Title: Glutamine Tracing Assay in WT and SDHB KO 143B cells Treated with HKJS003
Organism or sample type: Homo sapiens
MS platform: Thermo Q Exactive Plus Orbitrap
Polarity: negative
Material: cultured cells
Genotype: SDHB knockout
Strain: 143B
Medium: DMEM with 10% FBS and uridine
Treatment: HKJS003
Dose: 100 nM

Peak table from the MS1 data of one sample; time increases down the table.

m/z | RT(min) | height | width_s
225.089 | 3.73 | 8.5e4 | 3
94.003 | 3.73 | 8.0e4 | 10
93.045 | 3.73 | 6.6e4 | 23
174.078 | 3.73 | 6.2e4 | 22
117.019 | 3.73 | 5.8e4 | 32
91.039 | 3.73 | 5.6e4 | 135
85.028 | 3.76 | 2.8e5 | 119
131.083 | 3.76 | 6.1e4 | 154
152.001 | 3.80 | 1.1e5 | 15
87.044 | 3.85 | 3.3e5 | 322
122.035 | 3.85 | 2.5e5 | 6
122.024 | 3.85 | 1.8e5 | 26
93.008 | 3.85 | 1.7e5 | 26
345.126 | 3.85 | 1.1e5 | 10
120.019 | 3.85 | 7.3e4 | 38
150.055 | 3.88 | 4.4e5 | 15
129.091 | 3.88 | 3.8e5 | 34
191.082 | 3.88 | 2.4e5 | 22
138.055 | 3.88 | 7.7e4 | 20
164.034 | 3.88 | 6.6e4 | 15
85.998 | 3.90 | 2.9e5 | 59
166.050 | 3.92 | 1.6e5 | 17
228.932 | 3.92 | 8.0e4 | 58
133.065 | 3.92 | 5.4e4 | 119
85.028 | 3.95 | 2.4e5 | 22
204.066 | 3.97 | 9.8e4 | 16
122.966 | 3.97 | 6.7e4 | 63
151.050 | 3.97 | 6.1e4 | 42
82.028 | 4.02 | 5.1e5 | 51
104.024 | 4.02 | 5.5e4 | 23
252.088 | 4.05 | 2.1e5 | 21
146.054 | 4.05 | 7.4e4 | 42
179.034 | 4.05 | 6.6e4 | 16
146.965 | 4.07 | 3.6e5 | 109
162.959 | 4.07 | 1.3e5 | 61
151.012 | 4.09 | 1.3e5 | 13
172.994 | 4.09 | 9.6e4 | 12
112.016 | 4.09 | 8.4e4 | 12
195.997 | 4.09 | 5.9e4 | 10
154.946 | 4.09 | 5.5e4 | 51
133.051 | 4.12 | 3.5e5 | 42
194.905 | 4.12 | 1.4e5 | 93
190.073 | 4.12 | 9.6e4 | 42
138.030 | 4.12 | 8.3e4 | 41
100.003 | 4.12 | 6.9e4 | 57
174.078 | 4.12 | 6.9e4 | 38
132.019 | 4.12 | 6.5e4 | 26
159.030 | 4.12 | 6.4e4 | 23
178.061 | 4.12 | 6.3e4 | 41
176.082 | 4.12 | 5.5e4 | 19
136.051 | 4.14 | 3.3e5 | 28
76.003 | 4.14 | 3.3e5 | 6
162.022 | 4.14 | 1.7e5 | 20
94.003 | 4.14 | 1.5e5 | 15
115.014 | 4.14 | 7.2e4 | 26
135.019 | 4.14 | 6.4e4 | 10
168.049 | 4.14 | 6.0e4 | 90
177.041 | 4.14 | 5.4e4 | 19
115.075 | 4.17 | 4.1e5 | 22
178.902 | 4.17 | 7.5e4 | 128
118.040 | 4.19 | 4.7e5 | 42
213.089 | 4.19 | 1.7e5 | 33
172.957 | 4.19 | 1.4e5 | 68
210.078 | 4.19 | 1.4e5 | 25
200.094 | 4.19 | 1.0e5 | 42
212.094 | 4.19 | 9.6e4 | 41
196.062 | 4.19 | 8.0e4 | 28
200.057 | 4.19 | 7.5e4 | 39
213.078 | 4.19 | 6.4e4 | 39
241.084 | 4.19 | 6.1e4 | 6
147.030 | 4.19 | 6.0e4 | 23
103.039 | 4.22 | 2.0e5 | 22
158.045 | 4.22 | 1.2e5 | 22
289.102 | 4.24 | 1.3e5 | 26
93.033 | 4.29 | 4.7e5 | 12
236.060 | 4.29 | 1.2e5 | 19
249.063 | 4.29 | 6.2e4 | 13
136.040 | 4.29 | 6.2e4 | 19
137.037 | 4.29 | 5.9e4 | 20
76.969 | 4.31 | 3.9e5 | 49
104.016 | 4.31 | 9.8e4 | 15
132.011 | 4.34 | 1.9e5 | 19
222.097 | 4.34 | 8.3e4 | 17
156.056 | 4.34 | 7.7e4 | 33
211.073 | 4.34 | 6.5e4 | 32
199.062 | 4.34 | 5.9e4 | 20
169.051 | 4.36 | 6.6e4 | 20
92.024 | 4.39 | 5.1e5 | 54
121.051 | 4.39 | 3.9e5 | 41
277.018 | 4.39 | 3.3e5 | 10
136.051 | 4.39 | 3.1e5 | 12
110.975 | 4.39 | 2.0e5 | 16
214.073 | 4.39 | 1.1e5 | 35
135.030 | 4.39 | 9.3e4 | 38
166.061 | 4.39 | 7.5e4 | 35
205.073 | 4.39 | 7.3e4 | 9
203.093 | 4.39 | 7.2e4 | 42
188.057 | 4.39 | 6.7e4 | 29
162.078 | 4.39 | 6.6e4 | 41
142.040 | 4.39 | 6.2e4 | 12
159.030 | 4.39 | 6.2e4 | 9
151.062 | 4.39 | 5.8e4 | 13
76.003 | 4.41 | 1.2e5 | 6
164.046 | 4.41 | 1.0e5 | 13
110.043 | 4.41 | 7.8e4 | 41
218.069 | 4.41 | 7.3e4 | 6
146.081 | 4.43 | 5.1e5 | 7
218.135 | 4.46 | 5.8e4 | 6
318.029 | 4.48 | 2.5e5 | 22
544.296 | 4.48 | 1.4e5 | 22
153.091 | 4.48 | 6.2e4 | 7
530.280 | 4.49 | 1.6e5 | 22
321.081 | 4.49 | 1.1e5 | 20
516.264 | 4.49 | 5.9e4 | 22
121.028 | 4.51 | 2.7e5 | 16
116.927 | 4.51 | 2.6e5 | 6
244.100 | 4.51 | 1.5e5 | 20
400.055 | 4.51 | 9.9e4 | 20
444.204 | 4.51 | 8.1e4 | 16
429.191 | 4.51 | 5.8e4 | 22
445.200 | 4.51 | 3.7e5 | 15
101.060 | 4.53 | 2.9e5 | 11
219.101 | 4.53 | 2.0e5 | 23
168.066 | 4.53 | 1.7e5 | 17
144.029 | 4.53 | 1.3e5 | 27
256.059 | 4.53 | 7.9e4 | 22
221.111 | 4.53 | 6.0e4 | 19
180.989 | 4.53 | 5.9e4 | 14
322.077 | 4.55 | 4.5e5 | 25
133.051 | 4.55 | 4.0e5 | 6
136.050 | 4.55 | 3.7e5 | 6
204.087 | 4.55 | 1.7e5 | 26
282.103 | 4.55 | 1.5e5 | 26
117.019 | 4.55 | 9.2e4 | 16
218.086 | 4.55 | 7.4e4 | 14
140.046 | 4.55 | 7.2e4 | 46
309.114 | 4.55 | 6.6e4 | 20
223.073 | 4.55 | 5.7e4 | 9
489.164 | 4.56 | 7.2e4 | 19
220.107 | 4.58 | 4.4e5 | 22
303.081 | 4.58 | 3.6e5 | 23
196.072 | 4.58 | 1.2e5 | 20
254.080 | 4.58 | 8.7e4 | 23
143.035 | 4.58 | 6.7e4 | 7
262.067 | 4.58 | 2.0e5 | 26
558.311 | 4.58 | 8.5e4 | 21
82.953 | 4.60 | 3.0e5 | 9
481.179 | 4.60 | 1.0e5 | 19
241.089 | 4.60 | 7.5e4 | 20
228.127 | 4.62 | 3.0e5 | 27
218.001 | 4.62 | 8.2e4 | 9
117.019 | 4.62 | 6.5e4 | 10
278.041 | 4.62 | 5.6e4 | 23
229.134 | 4.65 | 1.8e5 | 28
84.950 | 4.65 | 1.1e5 | 14
392.069 | 4.65 | 9.7e4 | 23
190.036 | 4.67 | 1.0e5 | 16
163.039 | 4.67 | 7.5e4 | 21
218.206 | 4.67 | 5.6e4 | 11
308.116 | 4.70 | 1.6e5 | 29
131.047 | 4.70 | 6.6e4 | 17
85.028 | 4.72 | 2.2e5 | 50
148.006 | 4.72 | 9.9e4 | 17
235.072 | 4.74 | 1.4e5 | 19
168.024 | 4.74 | 8.6e4 | 16
133.051 | 4.77 | 5.2e5 | 14
124.051 | 4.77 | 4.7e5 | 7
186.078 | 4.77 | 4.4e5 | 14
130.050 | 4.77 | 4.4e5 | 20
90.008 | 4.77 | 4.2e5 | 7
147.067 | 4.77 | 4.1e5 | 19
175.062 | 4.77 | 3.7e5 | 7
189.078 | 4.77 | 3.6e5 | 7
198.078 | 4.77 | 3.3e5 | 9
99.019 | 4.77 | 3.2e5 | 16
172.062 | 4.77 | 3.1e5 | 7
110.035 | 4.77 | 3.1e5 | 10
144.056 | 4.77 | 3.0e5 | 9
149.046 | 4.77 | 2.9e5 | 7
173.082 | 4.77 | 2.9e5 | 7
146.071 | 4.77 | 2.8e5 | 9
93.008 | 4.77 | 2.7e5 | 14
108.019 | 4.77 | 2.7e5 | 14
187.062 | 4.77 | 2.7e5 | 7
173.046 | 4.77 | 2.6e5 | 7
125.035 | 4.77 | 2.6e5 | 10
177.077 | 4.77 | 2.6e5 | 9
202.073 | 4.77 | 2.4e5 | 9
210.078 | 4.77 | 2.4e5 | 7
161.046 | 4.77 | 2.4e5 | 6
95.024 | 4.77 | 2.3e5 | 27
213.089 | 4.77 | 2.3e5 | 10
160.051 | 4.77 | 2.3e5 | 10
133.040 | 4.77 | 2.3e5 | 7
146.035 | 4.77 | 2.2e5 | 14
119.024 | 4.77 | 2.1e5 | 7
111.055 | 4.77 | 2.0e5 | 7
164.046 | 4.77 | 1.9e5 | 6
201.078 | 4.77 | 1.9e5 | 6
214.073 | 4.77 | 1.9e5 | 7
184.062 | 4.77 | 1.8e5 | 10
134.071 | 4.77 | 1.8e5 | 7
117.019 | 4.77 | 1.8e5 | 6
76.003 | 4.77 | 1.8e5 | 14
212.094 | 4.77 | 1.8e5 | 6
116.024 | 4.77 | 1.8e5 | 9
94.003 | 4.77 | 1.7e5 | 6
200.094 | 4.77 | 1.7e5 | 17
150.030 | 4.77 | 1.7e5 | 7
225.089 | 4.77 | 1.7e5 | 6
96.055 | 4.77 | 1.7e5 | 19
108.056 | 4.77 | 1.7e5 | 9
135.055 | 4.77 | 1.6e5 | 19
139.050 | 4.77 | 1.5e5 | 9
183.067 | 4.77 | 1.5e5 | 7
196.062 | 4.77 | 1.5e5 | 7
228.089 | 4.77 | 1.5e5 | 3
138.030 | 4.77 | 1.4e5 | 14
152.046 | 4.77 | 1.3e5 | 14
174.066 | 4.77 | 1.3e5 | 9
135.030 | 4.77 | 1.3e5 | 11
203.093 | 4.77 | 1.3e5 | 9
211.073 | 4.77 | 1.3e5 | 6
120.019 | 4.77 | 1.3e5 | 7
89.013 | 4.77 | 1.3e5 | 7
191.093 | 4.77 | 1.2e5 | 7
98.035 | 4.77 | 1.2e5 | 16
147.030 | 4.77 | 1.2e5 | 9
119.060 | 4.77 | 1.2e5 | 20
191.057 | 4.77 | 1.2e5 | 6
174.078 | 4.77 | 1.2e5 | 6
135.067 | 4.77 | 1.2e5 | 7
155.035 | 4.77 | 1.1e5 | 6
142.040 | 4.77 | 1.1e5 | 9
166.061 | 4.77 | 1.1e5 | 23
158.071 | 4.77 | 1.1e5 | 16
193.072 | 4.77 | 1.1e5 | 4
237.089 | 4.77 | 1.1e5 | 6
140.046 | 4.77 | 1.0e5 | 13
110.043 | 4.77 | 1.0e5 | 14
160.062 | 4.77 | 9.8e4 | 6
242.105 | 4.77 | 9.8e4 | 4
213.078 | 4.77 | 9.4e4 | 11
230.104 | 4.77 | 9.4e4 | 5
162.078 | 4.77 | 9.3e4 | 6
199.073 | 4.77 | 9.1e4 | 9
205.073 | 4.77 | 9.1e4 | 13
135.019 | 4.77 | 9.0e4 | 11
177.041 | 4.77 | 8.9e4 | 7
226.073 | 4.77 | 8.6e4 | 4
241.084 | 4.77 | 8.6e4 | 3
239.105 | 4.77 | 8.5e4 | 8
180.066 | 4.77 | 8.5e4 | 17
143.035 | 4.77 | 8.4e4 | 6
257.116 | 4.77 | 8.1e4 | 4
127.050 | 4.77 | 8.1e4 | 20
185.046 | 4.77 | 7.9e4 | 6
188.093 | 4.77 | 7.8e4 | 7
182.046 | 4.77 | 7.6e4 | 7
176.046 | 4.77 | 7.5e4 | 16
203.057 | 4.77 | 7.3e4 | 9
229.084 | 4.77 | 7.3e4 | 4
176.082 | 4.77 | 7.2e4 | 13
253.084 | 4.77 | 7.2e4 | 9
187.097 | 4.77 | 7.1e4 | 17
251.079 | 4.77 | 7.1e4 | 11
226.109 | 4.77 | 7.1e4 | 4
251.105 | 4.77 | 6.8e4 | 5
230.068 | 4.77 | 6.6e4 | 5
89.036 | 4.77 | 6.6e4 | 27
126.030 | 4.77 | 6.6e4 | 14
232.084 | 4.77 | 6.5e4 | 4
327.024 | 4.77 | 6.5e4 | 11
224.094 | 4.77 | 6.3e4 | 16
108.032 | 4.77 | 6.3e4 | 7
162.030 | 4.77 | 6.3e4 | 10
199.062 | 4.77 | 6.3e4 | 7
267.100 | 4.77 | 5.9e4 | 4
269.116 | 4.77 | 5.7e4 | 13
149.035 | 4.77 | 5.4e4 | 7
239.068 | 4.77 | 5.3e4 | 4
484.155 | 4.77 | 9.0e4 | 10
82.040 | 4.79 | 3.9e5 | 30
75.007 | 4.79 | 3.6e5 | 43
101.060 | 4.79 | 3.2e5 | 11
138.066 | 4.79 | 2.4e5 | 7
123.019 | 4.79 | 1.4e5 | 27
97.039 | 4.79 | 1.4e5 | 29
115.014 | 4.79 | 9.6e4 | 6
104.024 | 4.79 | 9.1e4 | 7
151.050 | 4.79 | 8.6e4 | 16
405.165 | 4.79 | 8.3e4 | 9
115.050 | 4.79 | 7.9e4 | 6
134.894 | 4.79 | 5.9e4 | 23
96.044 | 4.79 | 5.5e4 | 6
470.159 | 4.80 | 7.1e4 | 10
164.062 | 4.82 | 1.5e5 | 13
144.066 | 4.82 | 1.4e5 | 23
164.082 | 4.82 | 8.9e4 | 6
164.062 | 4.82 | 7.7e4 | 11
169.061 | 4.82 | 6.2e4 | 7
194.096 | 4.82 | 5.5e4 | 11
84.008 | 4.84 | 2.5e5 | 16
166.075 | 4.84 | 1.2e5 | 17
140.071 | 4.84 | 7.3e4 | 24
425.121 | 4.84 | 2.2e5 | 11
130.086 | 4.86 | 4.2e5 | 27
146.045 | 4.86 | 3.9e5 | 16
326.125 | 4.86 | 1.3e5 | 19
244.059 | 4.86 | 1.1e5 | 14
454.150 | 4.86 | 7.2e4 | 17
495.118 | 4.87 | 2.5e5 | 11
481.194 | 4.87 | 6.5e4 | 17
200.056 | 4.89 | 4.1e5 | 20
133.991 | 4.89 | 3.4e5 | 95
583.270 | 4.89 | 3.2e5 | 17
136.990 | 4.89 | 3.1e5 | 30
541.223 | 4.89 | 2.4e5 | 15
434.142 | 4.89 | 2.2e5 | 13
165.068 | 4.89 | 1.9e5 | 14
289.068 | 4.89 | 1.4e5 | 14
140.034 | 4.89 | 1.3e5 | 20
178.017 | 4.89 | 1.1e5 | 13
103.998 | 4.89 | 1.0e5 | 76
385.071 | 4.89 | 7.6e4 | 9
494.122 | 4.89 | 7.3e4 | 10
137.986 | 4.89 | 6.9e4 | 40
617.185 | 4.89 | 7.6e4 | 12
110.024 | 4.91 | 4.1e5 | 19
430.123 | 4.91 | 3.0e5 | 11
216.088 | 4.91 | 2.6e5 | 26
152.034 | 4.91 | 1.4e5 | 17
204.064 | 4.91 | 1.4e5 | 20
153.030 | 4.91 | 1.0e5 | 23
282.040 | 4.91 | 9.9e4 | 10
509.114 | 4.91 | 8.5e4 | 15
72.008 | 4.91 | 7.9e4 | 26
460.158 | 4.91 | 6.9e4 | 13
108.044 | 4.91 | 6.8e4 | 29
162.030 | 4.91 | 6.2e4 | 7
179.056 | 4.91 | 5.7e4 | 9
351.133 | 4.92 | 2.0e5 | 13
537.247 | 4.92 | 5.7e4 | 19
266.048 | 4.92 | 5.4e4 | 20
410.147 | 4.93 | 1.2e5 | 13
156.056 | 4.93 | 1.0e5 | 7
158.046 | 4.93 | 9.5e4 | 6
188.057 | 4.93 | 8.7e4 | 7
159.030 | 4.93 | 8.7e4 | 6
178.061 | 4.93 | 8.5e4 | 13
205.073 | 4.93 | 7.4e4 | 11
255.100 | 4.93 | 7.3e4 | 9
155.035 | 4.93 | 6.0e4 | 11
115.050 | 4.93 | 5.7e4 | 6
229.084 | 4.93 | 5.7e4 | 7
431.127 | 4.94 | 6.4e4 | 11
164.078 | 4.96 | 2.5e5 | 11
142.050 | 4.96 | 1.2e5 | 26
452.106 | 4.96 | 9.5e4 | 16
245.078 | 4.96 | 7.6e4 | 13
164.005 | 4.96 | 6.7e4 | 10
425.014 | 4.96 | 6.0e4 | 21
413.168 | 4.96 | 5.6e4 | 17
180.033 | 4.98 | 6.7e4 | 29
265.044 | 4.99 | 4.1e5 | 22
84.008 | 5.03 | 2.6e5 | 50
120.019 | 5.03 | 5.9e4 | 9
338.037 | 5.05 | 8.1e4 | 20
76.003 | 5.05 | 7.6e4 | 7
404.131 | 5.05 | 7.1e4 | 9
94.003 | 5.05 | 6.5e4 | 7
305.037 | 5.06 | 1.3e5 | 12
341.080 | 5.08 | 1.0e5 | 10
191.057 | 5.08 | 6.6e4 | 7
249.049 | 5.10 | 1.0e5 | 13
93.033 | 5.13 | 4.8e5 | 102
89.049 | 5.13 | 1.8e5 | 7
172.142 | 5.13 | 6.2e4 | 23
160.061 | 5.15 | 4.4e5 | 19
116.927 | 5.15 | 4.1e5 | 47
91.039 | 5.15 | 3.7e5 | 17
292.141 | 5.15 | 1.7e5 | 23
162.959 | 5.15 | 1.7e5 | 16
228.932 | 5.15 | 7.7e4 | 14
189.057 | 5.17 | 1.8e5 | 13
258.079 | 5.17 | 6.9e4 | 5
77.968 | 5.17 | 6.3e4 | 16
194.905 | 5.20 | 1.9e5 | 127
122.966 | 5.20 | 9.1e4 | 23
269.979 | 5.20 | 8.5e4 | 15
162.022 | 5.20 | 7.2e4 | 11
188.049 | 5.20 | 6.9e4 | 9
115.020 | 5.22 | 3.5e5 | 14
288.986 | 5.22 | 3.3e5 | 13
89.014 | 5.22 | 2.0e5 | 13
92.031 | 5.22 | 6.6e4 | 9
317.148 | 5.22 | 5.5e4 | 7
222.044 | 5.22 | 5.4e4 | 19
270.976 | 5.25 | 3.9e5 | 11
192.997 | 5.25 | 2.0e5 | 16
